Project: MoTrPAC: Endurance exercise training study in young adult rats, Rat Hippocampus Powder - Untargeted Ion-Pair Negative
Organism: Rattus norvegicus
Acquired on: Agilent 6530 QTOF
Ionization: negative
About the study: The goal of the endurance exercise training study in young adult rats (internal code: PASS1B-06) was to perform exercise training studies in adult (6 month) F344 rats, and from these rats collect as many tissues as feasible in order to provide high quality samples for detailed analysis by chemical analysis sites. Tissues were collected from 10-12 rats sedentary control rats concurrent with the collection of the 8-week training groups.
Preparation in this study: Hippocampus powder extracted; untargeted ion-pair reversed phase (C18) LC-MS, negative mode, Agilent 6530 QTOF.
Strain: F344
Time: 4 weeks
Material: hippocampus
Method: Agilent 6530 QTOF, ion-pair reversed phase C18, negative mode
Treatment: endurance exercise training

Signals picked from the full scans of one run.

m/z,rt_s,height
763.584,1022,1.4e3
760.572,1022,1.4e3
653.505,1022,1.2e3
611.276,1022,1.2e3
873.774,1022,1.2e3
1016.824,1022,1.0e3
1042.848,1022,1.0e3
529.275,1023,3.6e3
895.772,1023,2.6e3
510.254,1023,2.3e3
538.197,1023,1.4e3
1014.810,1023,1.4e3
889.524,1023,1.3e3
507.280,1023,1.3e3
753.525,1023,1.3e3
734.505,1023,1.2e3
561.485,1023,1.1e3
513.230,1023,1.1e3
754.524,1023,9.9e2
696.254,1023,8.8e2
425.276,1024,3.2e3
535.223,1024,2.8e3
428.251,1024,2.7e3
734.512,1024,1.5e3
931.525,1024,1.3e3
1029.874,1025,3.2e3
957.470,1025,1.6e3
947.969,1025,1.5e3
782.548,1025,1.4e3
1089.836,1025,9.0e2
572.313,1026,1.3e3
855.591,1026,1.0e3
857.533,1026,9.3e2
919.568,1026,8.9e2
886.580,1027,2.0e3
639.400,1027,1.1e3
832.553,1027,1.0e3
957.972,1028,1.3e3
959.465,1028,1.3e3
780.558,1028,1.2e3
564.344,1029,2.0e3
937.478,1029,1.4e3
394.257,1029,1.4e3
725.618,1029,1.1e3
848.526,1029,1.1e3
977.912,1029,1.1e3
391.282,1029,1.1e3
882.519,1030,9.0e2
1086.039,1031,2.0e3
898.624,1031,1.3e3
1115.020,1031,1.2e3
1158.999,1032,3.2e3
1105.039,1032,1.7e3
959.608,1032,1.2e3
957.626,1033,2.2e3
1137.512,1033,2.0e3
775.592,1033,1.5e3
1180.003,1033,9.3e2
446.331,1034,3.2e3
745.613,1034,1.3e3
813.583,1034,1.1e3
803.609,1035,1.6e3
858.550,1035,1.2e3
409.312,1036,3.1e3
914.580,1036,1.3e3
778.581,1036,1.2e3
964.494,1036,8.9e2
713.622,1037,1.5e3
837.624,1037,9.5e2
1076.524,1038,2.3e3
946.556,1038,9.3e2
838.603,1038,9.1e2
899.631,1038,8.9e2
874.582,1040,1.5e3
618.299,1040,1.2e3
783.556,1040,1.2e3
571.025,1040,9.8e2
863.488,1041,1.4e3
1077.036,1041,1.3e3
781.574,1042,1.8e3
427.322,1043,1.6e3
842.580,1043,1.6e3
776.577,1043,1.2e3
495.301,1043,1.2e3
784.546,1043,1.2e3
1087.523,1043,1.0e3
935.518,1043,9.1e2
574.005,1043,8.8e2
896.630,1044,1.9e3
725.625,1044,1.7e3
814.520,1044,1.4e3
852.502,1044,1.3e3
863.620,1044,1.3e3
839.491,1045,3.1e3
878.514,1045,2.8e3
861.569,1045,1.6e3
878.559,1046,1.6e3
892.631,1047,8.9e2
